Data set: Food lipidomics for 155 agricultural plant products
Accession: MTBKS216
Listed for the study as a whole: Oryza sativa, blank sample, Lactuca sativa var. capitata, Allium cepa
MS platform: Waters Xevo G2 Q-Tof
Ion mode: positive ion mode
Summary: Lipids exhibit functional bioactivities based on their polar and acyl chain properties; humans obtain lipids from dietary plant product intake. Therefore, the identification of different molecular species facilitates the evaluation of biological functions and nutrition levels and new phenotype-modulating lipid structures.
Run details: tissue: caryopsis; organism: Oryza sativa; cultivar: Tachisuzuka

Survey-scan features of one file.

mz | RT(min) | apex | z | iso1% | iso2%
255.158 | 14.20 | 1.5e3 | - | - | -
190.960 | 14.21 | 1.6e3 | - | - | -
246.170 | 14.21 | 1.1e3 | - | - | -
302.195 | 14.21 | 6.7e2 | - | - | -
215.134 | 14.21 | 6.5e2 | - | - | -
267.152 | 14.21 | 1.1e3 | - | - | -
139.113 | 14.21 | 6.6e2 | - | - | -
241.143 | 14.22 | 8.0e2 | - | - | -
205.064 | 14.22 | 9.8e2 | - | - | -
225.109 | 14.22 | 8.3e2 | - | - | -
213.152 | 14.22 | 6.5e2 | - | - | -
171.105 | 14.23 | 9.7e2 | - | - | -
213.149 | 14.23 | 9.1e2 | - | - | -
187.127 | 14.23 | 8.8e2 | - | - | -
262.165 | 14.23 | 8.2e2 | - | - | -
195.139 | 14.23 | 7.0e2 | - | - | -
169.127 | 14.23 | 6.2e2 | - | - | -
260.148 | 14.23 | 1.1e3 | - | - | -
279.159 | 14.23 | 1.3e3 | - | - | -
201.114 | 14.23 | 9.1e2 | - | - | -
194.121 | 14.23 | 6.7e2 | - | - | -
109.068 | 14.23 | 6.1e2 | - | - | -
111.082 | 14.24 | 8.5e2 | - | - | -
245.137 | 14.24 | 7.1e2 | - | - | -
255.122 | 14.24 | 6.0e2 | - | - | -
269.136 | 14.24 | 1.2e3 | - | - | -
274.163 | 14.24 | 7.0e2 | - | - | -
185.083 | 14.24 | 6.5e2 | - | - | -
237.149 | 14.25 | 9.6e2 | - | - | -
185.119 | 14.25 | 9.1e2 | - | - | -
129.102 | 14.25 | 6.4e2 | - | - | -
237.107 | 14.25 | 6.0e2 | - | - | -
123.081 | 14.25 | 1.2e3 | - | - | -
288.176 | 14.25 | 9.9e2 | - | - | -
195.100 | 14.25 | 6.2e2 | - | - | -
283.153 | 14.26 | 8.9e2 | - | - | -
271.150 | 14.26 | 7.6e2 | - | - | -
211.098 | 14.26 | 1.0e3 | - | - | -
391.272 | 14.26 | 8.1e2 | - | - | -
391.293 | 14.26 | 6.0e2 | - | - | -
171.151 | 14.26 | 1.2e3 | - | - | -
253.175 | 14.26 | 6.4e2 | - | - | -
139.080 | 14.26 | 6.4e2 | - | - | -
276.177 | 14.26 | 5.9e2 | - | - | -
262.165 | 14.27 | 8.7e2 | - | - | -
229.111 | 14.27 | 6.7e2 | - | - | -
201.112 | 14.28 | 9.2e2 | - | - | -
193.125 | 14.28 | 6.1e2 | - | - | -
197.120 | 14.28 | 1.2e3 | - | - | -
139.077 | 14.28 | 1.0e3 | - | - | -
123.115 | 14.28 | 6.6e2 | - | - | -
244.155 | 14.29 | 9.1e2 | - | - | -
257.140 | 14.29 | 8.6e2 | - | - | -
211.092 | 14.29 | 8.3e2 | - | - | -
239.128 | 14.29 | 8.0e2 | - | - | -
245.139 | 14.29 | 6.7e2 | - | - | -
269.169 | 14.29 | 6.6e2 | - | - | -
213.145 | 14.29 | 1.1e3 | - | - | -
179.107 | 14.29 | 7.3e2 | - | - | -
255.120 | 14.29 | 7.2e2 | - | - | -
153.093 | 14.29 | 6.8e2 | - | - | -
267.118 | 14.29 | 6.8e2 | - | - | -
253.143 | 14.29 | 9.7e2 | - | - | -
283.155 | 14.29 | 6.4e2 | - | - | -
209.118 | 14.30 | 7.2e2 | - | - | -
179.110 | 14.30 | 6.1e2 | - | - | -
193.129 | 14.30 | 7.6e2 | - | - | -
187.098 | 14.30 | 6.9e2 | - | - | -
188.959 | 14.31 | 1.3e3 | - | - | -
185.119 | 14.31 | 9.3e2 | - | - | -
246.172 | 14.31 | 1.3e3 | - | - | -
171.148 | 14.31 | 9.7e2 | - | - | -
244.148 | 14.31 | 7.4e2 | - | - | -
318.185 | 14.31 | 6.4e2 | - | - | -
135.102 | 14.32 | 9.7e2 | - | - | -
304.177 | 14.32 | 8.5e2 | - | - | -
262.165 | 14.32 | 7.6e2 | - | - | -
165.092 | 14.32 | 7.4e2 | - | - | -
205.085 | 14.32 | 6.0e2 | - | - | -
209.122 | 14.32 | 1.5e3 | - | - | -
137.096 | 14.32 | 1.1e3 | - | - | -
225.152 | 14.32 | 9.6e2 | - | - | -
195.128 | 14.32 | 9.7e2 | - | - | -
241.143 | 14.33 | 1.3e3 | - | - | -
228.194 | 14.33 | 1.2e3 | - | - | -
137.098 | 14.33 | 9.3e2 | - | - | -
302.195 | 14.33 | 8.6e2 | - | - | -
119.093 | 14.33 | 6.5e2 | - | - | -
260.154 | 14.33 | 9.2e2 | - | - | -
113.096 | 14.33 | 6.2e2 | - | - | -
253.147 | 14.34 | 1.0e3 | - | - | -
255.160 | 14.34 | 9.6e2 | - | - | -
239.126 | 14.34 | 8.5e2 | - | - | -
197.153 | 14.34 | 7.3e2 | - | - | -
195.105 | 14.35 | 1.4e3 | - | - | -
260.149 | 14.35 | 1.1e3 | - | - | -
211.103 | 14.35 | 9.6e2 | - | - | -
195.139 | 14.35 | 9.5e2 | - | - | -
274.163 | 14.35 | 9.1e2 | - | - | -
265.144 | 14.35 | 8.0e2 | - | - | -
